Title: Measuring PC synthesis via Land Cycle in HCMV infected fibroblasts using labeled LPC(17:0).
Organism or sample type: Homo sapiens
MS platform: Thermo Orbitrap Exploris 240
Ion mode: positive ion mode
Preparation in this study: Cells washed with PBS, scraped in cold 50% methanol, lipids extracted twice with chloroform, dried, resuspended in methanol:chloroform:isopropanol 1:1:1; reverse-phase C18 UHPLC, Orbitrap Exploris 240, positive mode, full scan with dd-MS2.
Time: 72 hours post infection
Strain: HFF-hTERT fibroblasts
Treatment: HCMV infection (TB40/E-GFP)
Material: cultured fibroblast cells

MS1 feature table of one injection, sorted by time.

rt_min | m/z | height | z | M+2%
1.50 | 1285.2858 | 1.5e5 | - | -
1.50 | 1314.0532 | 1.4e5 | - | -
1.50 | 953.3594 | 1.2e5 | - | -
1.50 | 1292.2374 | 1.2e5 | - | -
1.50 | 254.8237 | 1.2e5 | - | -
1.50 | 1309.1028 | 1.1e5 | - | -
1.50 | 1072.2351 | 1.0e5 | - | -
1.50 | 753.4634 | 9.7e4 | - | -
1.50 | 752.7103 | 9.7e4 | - | -
1.50 | 846.3917 | 9.7e4 | - | -
1.50 | 752.4648 | 9.2e4 | - | -
1.50 | 780.9636 | 8.9e4 | - | -
1.50 | 1289.2784 | 7.6e4 | - | -
1.50 | 1213.6935 | 7.3e4 | - | -
1.50 | 952.8417 | 7.3e4 | - | -
1.50 | 802.5012 | 7.2e4 | - | -
1.50 | 893.4043 | 7.2e4 | - | -
1.50 | 870.3788 | 7.2e4 | - | -
1.51 | 1308.0634 | 4.6e5 | - | -
1.51 | 1310.0610 | 3.5e5 | - | -
1.51 | 1300.1517 | 2.8e5 | - | -
1.51 | 765.5793 | 2.6e5 | - | -
1.51 | 1304.0690 | 2.6e5 | - | -
1.51 | 1014.2772 | 2.3e5 | - | -
1.51 | 773.4933 | 2.2e5 | - | -
1.51 | 1295.1970 | 2.2e5 | - | -
1.51 | 762.6220 | 2.0e5 | - | -
1.51 | 1291.1991 | 1.9e5 | - | -
1.51 | 776.5254 | 1.8e5 | - | -
1.51 | 962.3090 | 1.6e5 | - | -
1.51 | 374.7351 | 1.6e5 | - | -
1.51 | 1297.1946 | 1.6e5 | - | -
1.51 | 811.4222 | 1.6e5 | - | -
1.51 | 771.5703 | 1.6e5 | - | -
1.51 | 813.4188 | 1.3e5 | 1 | -
1.51 | 355.0630 | 1.3e5 | - | -
1.51 | 1294.1579 | 1.2e5 | - | -
1.51 | 1020.2680 | 1.2e5 | - | -
1.51 | 946.4067 | 1.0e5 | 1 | 100
1.51 | 778.9660 | 1.0e5 | - | -
1.51 | 754.4617 | 1.0e5 | - | -
1.51 | 1273.3773 | 8.7e4 | - | -
1.51 | 1423.9821 | 8.5e4 | - | -
1.51 | 986.2958 | 8.1e4 | 1 | 84
1.51 | 1364.5444 | 8.1e4 | - | -
1.51 | 871.3781 | 8.0e4 | 1 | -
1.51 | 955.8375 | 7.8e4 | - | -
1.51 | 1022.2655 | 7.8e4 | - | -
1.51 | 785.4379 | 7.6e4 | - | -
1.51 | 1485.9355 | 7.5e4 | - | -
1.51 | 1277.3704 | 7.5e4 | - | -
1.51 | 944.9277 | 7.4e4 | 1 | -
1.51 | 779.4496 | 7.3e4 | - | -
1.51 | 943.9294 | 6.8e4 | - | -
1.51 | 951.8808 | 6.8e4 | - | -
1.52 | 772.5318 | 4.2e5 | 1 | -
1.52 | 779.4841 | 3.6e5 | - | -
1.52 | 840.4011 | 2.8e5 | 1 | -
1.52 | 488.6552 | 2.4e5 | - | -
1.52 | 1018.2704 | 2.1e5 | - | -
1.52 | 896.3631 | 1.9e5 | - | -
1.52 | 1290.2414 | 1.9e5 | - | -
1.52 | 788.4334 | 1.6e5 | - | -
1.52 | 610.5637 | 1.4e5 | - | -
1.52 | 1132.1914 | 1.2e5 | - | -
1.52 | 758.6275 | 1.2e5 | - | -
1.52 | 1136.1854 | 9.5e4 | - | -
1.52 | 721.4879 | 8.2e4 | - | -
1.52 | 778.4834 | 7.8e4 | - | -
1.52 | 952.3241 | 7.8e4 | - | -
1.52 | 1304.1429 | 7.4e4 | - | -
1.52 | 695.5047 | 7.0e4 | - | -
1.53 | 608.5666 | 2.3e5 | - | -
1.53 | 954.3215 | 2.1e5 | - | -
1.53 | 1012.2798 | 1.6e5 | - | -
1.53 | 1307.1046 | 1.5e5 | - | -
1.53 | 1366.0217 | 1.3e5 | - | -
1.53 | 1134.1876 | 1.2e5 | - | -
1.53 | 783.4777 | 1.1e5 | - | -
1.53 | 1364.0271 | 1.1e5 | - | -
1.53 | 951.3632 | 1.0e5 | - | -
1.53 | 779.9650 | 9.8e4 | - | -
1.53 | 1279.2941 | 8.5e4 | - | -
1.53 | 1060.8460 | 7.5e4 | - | -
1.53 | 954.3584 | 7.5e4 | - | -
1.53 | 520.3326 | 7.3e4 | - | -
1.53 | 613.1822 | 7.2e4 | - | -
1.53 | 1060.3658 | 6.9e4 | - | -
1.53 | 1655.8141 | 6.8e4 | - | -
1.54 | 956.8363 | 1.0e5 | 1 | -
1.55 | 904.3508 | 1.0e5 | - | -
1.55 | 340.2595 | 1.0e5 | - | -
1.56 | 548.2431 | 9.0e4 | - | -
1.57 | 335.1060 | 5.7e5 | 1 | -
1.57 | 370.2588 | 1.8e5 | - | -
1.57 | 217.1045 | 1.7e5 | - | -
1.57 | 336.1595 | 1.1e5 | - | -
1.57 | 453.3435 | 1.0e5 | - | -
1.57 | 342.2639 | 9.9e4 | - | -
1.57 | 566.4273 | 9.8e4 | - | -
1.57 | 1078.2272 | 8.3e4 | - | -
1.57 | 388.2542 | 8.2e4 | - | -
1.58 | 1303.1077 | 2.6e5 | - | -
1.58 | 1130.1942 | 1.1e5 | - | -
1.58 | 809.4244 | 9.2e4 | - | -
1.58 | 720.4897 | 9.2e4 | - | -
1.58 | 1299.1901 | 8.9e4 | - | -
1.58 | 1483.9388 | 8.8e4 | - | -
1.58 | 492.0139 | 8.4e4 | - | -
1.58 | 414.9301 | 8.3e4 | - | -
1.58 | 1274.3384 | 7.6e4 | - | -
1.58 | 400.0214 | 7.4e4 | - | -
1.58 | 953.8402 | 7.2e4 | - | -
1.58 | 213.0910 | 7.1e4 | - | -
1.59 | 396.9197 | 1.7e5 | - | -
1.59 | 353.2224 | 1.1e5 | - | -
1.59 | 382.9041 | 1.1e5 | - | -
1.59 | 1302.0750 | 9.6e4 | - | -
1.59 | 506.0298 | 8.6e4 | - | -
1.59 | 1659.8112 | 8.5e4 | - | -
1.59 | 471.3065 | 7.1e4 | - | -
1.60 | 367.1321 | 4.0e5 | - | -
1.60 | 215.1253 | 3.4e5 | - | -
1.60 | 442.2012 | 1.4e5 | - | -
1.60 | 277.9857 | 1.2e5 | - | -
1.60 | 427.2803 | 8.8e4 | - | -
1.60 | 790.4743 | 7.1e4 | - | -
1.61 | 307.0144 | 1.1e5 | - | -
1.61 | 371.2986 | 8.4e4 | - | -
1.62 | 336.9530 | 3.4e5 | - | -
1.62 | 1074.2328 | 1.2e5 | - | -
1.62 | 470.9021 | 9.1e4 | - | -
1.63 | 304.9267 | 2.5e5 | - | -
1.63 | 484.9177 | 8.0e4 | - | -
1.64 | 370.2952 | 3.0e5 | - | -
1.64 | 373.0414 | 1.8e5 | - | -
1.64 | 357.0880 | 1.4e5 | - | -
1.64 | 345.0100 | 1.0e5 | - | -
1.64 | 465.0343 | 9.5e4 | - | -
1.64 | 217.0855 | 8.9e4 | - | -
1.64 | 263.9700 | 8.6e4 | - | -
1.64 | 534.0613 | 8.2e4 | - | -
1.64 | 414.0371 | 7.5e4 | - | -
1.66 | 305.0175 | 8.0e5 | - | -
1.66 | 273.1672 | 4.3e5 | - | -
1.66 | 267.0326 | 3.3e5 | - | -
1.66 | 253.0170 | 1.6e5 | - | -
1.66 | 275.0502 | 1.4e5 | - | -
1.66 | 372.2745 | 1.4e5 | - | -
1.66 | 331.2091 | 1.2e5 | - | -
1.66 | 470.9928 | 1.1e5 | - | -
1.66 | 428.9460 | 9.9e4 | - | -
1.66 | 964.3061 | 9.8e4 | - | -
1.66 | 308.9217 | 9.5e4 | - | -
1.66 | 485.0084 | 9.3e4 | - | -
1.66 | 456.8864 | 9.0e4 | - | -
1.66 | 334.9550 | 8.1e4 | - | -
1.66 | 241.0683 | 7.8e4 | - | -
1.66 | 316.9982 | 7.2e4 | - | -
1.67 | 350.9686 | 3.7e5 | - | -
1.67 | 386.2902 | 3.2e5 | - | -
1.67 | 243.1063 | 9.6e4 | - | -
1.67 | 455.1887 | 7.5e4 | - | -
1.68 | 291.0018 | 7.2e5 | - | -
1.68 | 359.0257 | 1.9e5 | - | -
1.68 | 520.0456 | 1.1e5 | - | -
1.68 | 213.1097 | 8.1e4 | - | -
1.68 | 433.0080 | 6.9e4 | - | -
1.68 | 752.5729 | 6.8e4 | - | -
1.69 | 253.0682 | 5.3e5 | 1 | -
1.69 | 397.0105 | 9.7e4 | - | -
1.69 | 368.9791 | 9.0e4 | - | -
1.69 | 283.1152 | 8.9e4 | - | -
1.69 | 278.9831 | 7.3e4 | - | -
1.70 | 281.0482 | 5.5e5 | - | -
1.70 | 262.9705 | 4.9e5 | - | -
1.70 | 309.1265 | 2.9e5 | - | -
1.70 | 322.9373 | 2.7e5 | 1 | -
1.70 | 364.9842 | 2.7e5 | - | -
1.70 | 239.0889 | 2.0e5 | - | -
1.70 | 379.0000 | 1.7e5 | - | -
1.70 | 475.1574 | 1.2e5 | - | -
1.70 | 247.0476 | 1.1e5 | - | -
1.70 | 407.0312 | 9.5e4 | - | -
1.70 | 451.0185 | 8.9e4 | - | -
1.70 | 315.1778 | 8.5e4 | - | -
1.70 | 337.9525 | 8.5e4 | - | -
1.70 | 450.2334 | 8.0e4 | - | -
1.71 | 318.9423 | 4.2e5 | 1 | -
1.71 | 431.0948 | 3.9e5 | 1 | -
1.71 | 248.9549 | 3.3e5 | - | -
1.71 | 218.0190 | 1.8e5 | - | -
1.71 | 210.1101 | 1.3e5 | - | -
1.71 | 257.0996 | 1.2e5 | - | -
1.71 | 333.9577 | 1.0e5 | - | -
1.71 | 423.2143 | 9.9e4 | - | -
1.71 | 389.1141 | 9.4e4 | - | -
1.71 | 238.1414 | 9.1e4 | - | -
1.71 | 433.2068 | 8.7e4 | - | -
1.71 | 351.9683 | 8.5e4 | - | -
1.71 | 347.1468 | 7.1e4 | - | -
1.72 | 257.0315 | 1.2e5 | - | -
1.72 | 494.6464 | 7.6e4 | - | -
1.72 | 297.0321 | 7.4e4 | - | -
1.72 | 259.0664 | 7.1e4 | - | -
1.73 | 213.0245 | 7.9e5 | - | -
1.73 | 266.1726 | 7.5e5 | 1 | -
1.73 | 226.1801 | 4.3e5 | - | -
1.73 | 387.0571 | 3.2e5 | - | -
1.73 | 233.0784 | 2.5e5 | - | -
1.73 | 353.1165 | 2.0e5 | - | -
1.73 | 225.1096 | 1.8e5 | - | -
1.73 | 227.1254 | 1.7e5 | - | -
1.73 | 470.2022 | 1.7e5 | - | -
1.73 | 229.0002 | 1.6e5 | - | -
1.73 | 243.1203 | 1.6e5 | - | -
1.73 | 257.1359 | 1.5e5 | - | -
1.73 | 479.0498 | 1.1e5 | - | -
1.73 | 368.1357 | 9.3e4 | - | -
1.73 | 548.0770 | 8.4e4 | - | -
1.73 | 456.9772 | 8.1e4 | - | -
1.73 | 798.4163 | 7.8e4 | - | -
1.73 | 235.0940 | 7.8e4 | - | -
1.73 | 211.0941 | 7.8e4 | - | -
1.73 | 325.0551 | 7.7e4 | - | -
1.73 | 232.9599 | 7.3e4 | - | -
1.73 | 271.0472 | 7.0e4 | - | -
1.74 | 276.9862 | 5.9e5 | - | -
1.74 | 201.0245 | 2.9e5 | - | -
1.74 | 227.0402 | 2.1e5 | - | -
1.74 | 410.9354 | 2.1e5 | - | -
1.74 | 229.1410 | 1.8e5 | - | -
1.74 | 334.0484 | 1.5e5 | - | -
1.74 | 393.0156 | 1.5e5 | - | -
1.74 | 246.0501 | 1.4e5 | - | -
1.74 | 493.0654 | 1.2e5 | - | -
1.74 | 292.0013 | 1.1e5 | - | -
1.74 | 442.0683 | 9.7e4 | - | -
1.74 | 335.0457 | 8.7e4 | - | -
1.74 | 438.9667 | 8.6e4 | - | -
1.74 | 387.2936 | 8.6e4 | - | -
1.74 | 428.0526 | 8.6e4 | - | -
1.74 | 269.1360 | 7.8e4 | - | -
1.74 | 286.9582 | 6.8e4 | - | -
1.75 | 453.1755 | 1.3e5 | - | -
1.75 | 290.9110 | 9.4e4 | - | -
1.76 | 216.9227 | 1.0e5 | - | -
1.76 | 284.9611 | 8.7e4 | - | -
1.77 | 488.1101 | 1.1e5 | - | -
1.77 | 267.1204 | 7.0e4 | - | -
1.77 | 226.9515 | 6.9e4 | - | -
1.78 | 306.0168 | 1.5e5 | - | -
1.79 | 319.0331 | 8.1e5 | - | -
1.79 | 295.0640 | 5.8e5 | - | -
1.79 | 309.0796 | 2.9e5 | - | -
1.79 | 233.0319 | 2.1e5 | - | -
1.79 | 215.0402 | 2.1e5 | - | -
1.79 | 424.9511 | 1.7e5 | - | -
1.79 | 425.0419 | 1.3e5 | - | -
1.79 | 411.0263 | 1.1e5 | - | -
1.79 | 251.1255 | 8.7e4 | - | -
1.79 | 223.0941 | 8.7e4 | - | -
1.79 | 234.9393 | 8.2e4 | - | -
1.79 | 282.2039 | 7.1e4 | - | -
1.80 | 333.0488 | 8.1e5 | - | -
1.80 | 261.1097 | 6.9e5 | 1 | -
1.80 | 332.9581 | 5.0e5 | - | -
1.80 | 596.2003 | 3.0e5 | 1 | -
1.80 | 241.1046 | 2.7e5 | - | -
1.80 | 415.0883 | 2.7e5 | - | -
1.80 | 401.0728 | 1.9e5 | - | -
1.80 | 243.0159 | 1.7e5 | - | -
1.80 | 239.1254 | 1.4e5 | - | -
1.80 | 232.0387 | 1.0e5 | - | -
1.80 | 321.0301 | 9.8e4 | - | -
1.80 | 227.1835 | 9.5e4 | - | -
1.80 | 413.2662 | 9.2e4 | - | -
1.80 | 499.0242 | 8.7e4 | - | -
1.80 | 530.3898 | 8.7e4 | - | -
1.80 | 255.1204 | 8.6e4 | - | -
1.80 | 382.9949 | 8.5e4 | - | -
1.80 | 425.1841 | 8.0e4 | - | -
1.80 | 474.0944 | 8.0e4 | - | -
1.80 | 588.4318 | 7.8e4 | - | -
1.80 | 292.9987 | 7.4e4 | - | -
1.80 | 388.0577 | 7.1e4 | - | -
1.80 | 200.0084 | 6.8e4 | - | -
1.81 | 203.0038 | 4.5e5 | - | -
1.81 | 232.0345 | 2.3e5 | - | -
1.81 | 217.1072 | 1.2e5 | - | -
1.82 | 343.1154 | 1.6e5 | - | -
1.83 | 347.0645 | 6.2e5 | 1 | 14
1.83 | 349.1234 | 3.3e5 | - | -
1.83 | 271.0788 | 1.7e5 | - | -
1.83 | 252.1571 | 1.1e5 | - | -
1.83 | 442.3374 | 1.1e5 | - | -
1.83 | 207.1017 | 9.0e4 | - | -
1.83 | 345.2039 | 6.9e4 | - | -
1.83 | 345.1527 | 6.8e4 | - | -
1.84 | 297.1309 | 1.7e5 | - | -
1.84 | 320.0325 | 1.2e5 | - | -
1.84 | 223.1303 | 1.1e5 | - | -
1.84 | 439.0574 | 8.2e4 | - | -
1.84 | 442.9615 | 7.4e4 | - | -
1.84 | 502.1259 | 7.3e4 | - | -
1.84 | 295.1518 | 6.9e4 | - | -
1.84 | 253.1411 | 6.8e4 | - | -
1.85 | 440.2122 | 1.1e5 | - | -
1.85 | 507.0812 | 9.9e4 | - | -
1.85 | 211.1304 | 8.0e4 | - | -
1.85 | 516.1415 | 7.4e4 | - | -
1.88 | 328.1448 | 8.2e5 | - | -
1.88 | 305.1595 | 2.4e5 | 1 | -
1.88 | 342.1912 | 8.0e4 | - | -
1.89 | 331.1129 | 4.3e5 | - | -
1.89 | 346.9737 | 2.7e5 | - | -
1.89 | 500.3794 | 1.6e5 | 1 | -
1.89 | 441.2250 | 1.2e5 | - | -
1.89 | 243.0758 | 9.6e4 | - | -
1.89 | 631.2938 | 7.8e4 | - | -
1.89 | 594.1190 | 7.3e4 | - | -
1.90 | 613.2834 | 8.6e4 | - | -
1.90 | 451.2305 | 7.8e4 | - | -
1.90 | 435.2356 | 7.2e4 | - | -
1.91 | 329.1468 | 1.1e5 | - | -
1.91 | 318.3004 | 7.6e4 | - | -
1.91 | 389.0716 | 7.0e4 | - | -
1.92 | 310.1344 | 3.8e5 | - | -
1.92 | 207.1743 | 8.0e4 | - | -
1.92 | 214.0241 | 7.4e4 | - | -
1.92 | 332.1163 | 6.9e4 | - | -
1.93 | 274.2740 | 8.8e5 | 1 | -
1.93 | 323.0954 | 1.5e5 | - | -
1.93 | 247.1071 | 1.2e5 | - | -
1.93 | 406.2800 | 1.1e5 | - | -
1.93 | 595.2726 | 9.2e4 | - | -
1.94 | 453.0735 | 8.1e4 | - | -
1.95 | 369.1520 | 7.9e5 | 1 | -
1.95 | 277.1798 | 6.6e5 | 1 | -
1.95 | 299.1617 | 4.5e5 | 1 | -
1.95 | 221.1173 | 3.8e5 | 1 | -
1.95 | 361.0801 | 3.0e5 | 1 | -
1.95 | 230.2478 | 1.5e5 | - | -
1.95 | 311.1851 | 9.6e4 | - | -
1.95 | 489.2248 | 7.5e4 | - | -
1.96 | 339.1542 | 1.4e5 | - | -
1.96 | 259.1540 | 1.3e5 | - | -
1.96 | 206.1306 | 1.1e5 | - | -
1.96 | 238.1437 | 1.1e5 | - | -
1.96 | 203.1066 | 7.4e4 | - | -
1.96 | 484.2699 | 7.0e4 | - | -
1.99 | 327.0082 | 1.2e5 | - | -
2.00 | 267.1227 | 4.5e5 | - | -
2.00 | 295.1902 | 1.0e5 | - | -
2.00 | 277.1431 | 9.6e4 | - | -
2.00 | 559.4247 | 8.0e4 | - | -
2.00 | 435.2145 | 6.8e4 | - | -
2.01 | 285.1333 | 2.0e5 | 1 | -
2.02 | 323.1853 | 1.3e5 | - | -
2.03 | 445.2366 | 3.5e5 | 1 | -
2.03 | 341.1959 | 3.4e5 | 1 | -
2.03 | 440.2812 | 2.9e5 | 1 | -
2.03 | 558.4212 | 2.6e5 | - | -
2.03 | 414.2851 | 2.6e5 | - | -
2.03 | 397.2585 | 1.6e5 | - | -
2.03 | 329.0052 | 1.2e5 | - | -
2.03 | 444.2405 | 1.1e5 | - | -
2.03 | 439.2853 | 1.1e5 | - | -
2.03 | 268.1260 | 7.3e4 | - | -
2.04 | 375.0958 | 2.0e5 | 1 | -
2.05 | 461.2107 | 7.5e4 | - | -
2.05 | 415.2116 | 7.5e4 | - | -
2.11 | 304.2999 | 2.3e5 | - | -
2.23 | 293.1894 | 8.5e4 | - | -
2.24 | 208.2060 | 5.6e5 | 1 | -
2.25 | 223.2056 | 1.4e5 | - | -
2.27 | 290.2690 | 5.3e5 | 1 | -
2.27 | 616.4632 | 3.9e5 | 1 | -
2.27 | 475.3758 | 9.4e4 | - | -
2.27 | 499.2173 | 8.2e4 | - | -
2.28 | 265.1564 | 1.7e5 | - | -
2.28 | 818.3601 | 7.1e4 | - | -
2.31 | 441.0132 | 7.1e4 | - | -
2.33 | 674.5051 | 2.7e5 | 1 | -
2.33 | 595.2726 | 1.4e5 | - | -
2.34 | 590.3172 | 2.9e5 | - | -
2.34 | 225.0910 | 7.3e4 | - | -
2.35 | 302.3054 | 2.6e5 | - | -
2.37 | 252.1230 | 8.6e4 | - | -
2.38 | 367.2380 | 3.5e5 | 1 | -
2.38 | 591.3206 | 9.9e4 | - | -
2.39 | 573.2906 | 2.9e5 | - | -
2.39 | 594.1607 | 7.7e4 | - | -
2.42 | 272.1070 | 1.3e5 | - | -
2.43 | 265.1799 | 9.7e4 | - | -
2.49 | 484.2542 | 1.7e5 | - | -
2.49 | 223.0636 | 8.7e4 | - | -
2.54 | 311.1531 | 8.6e4 | - | -
2.56 | 273.0910 | 9.3e5 | 1 | -
2.58 | 732.5471 | 1.6e5 | 1 | -
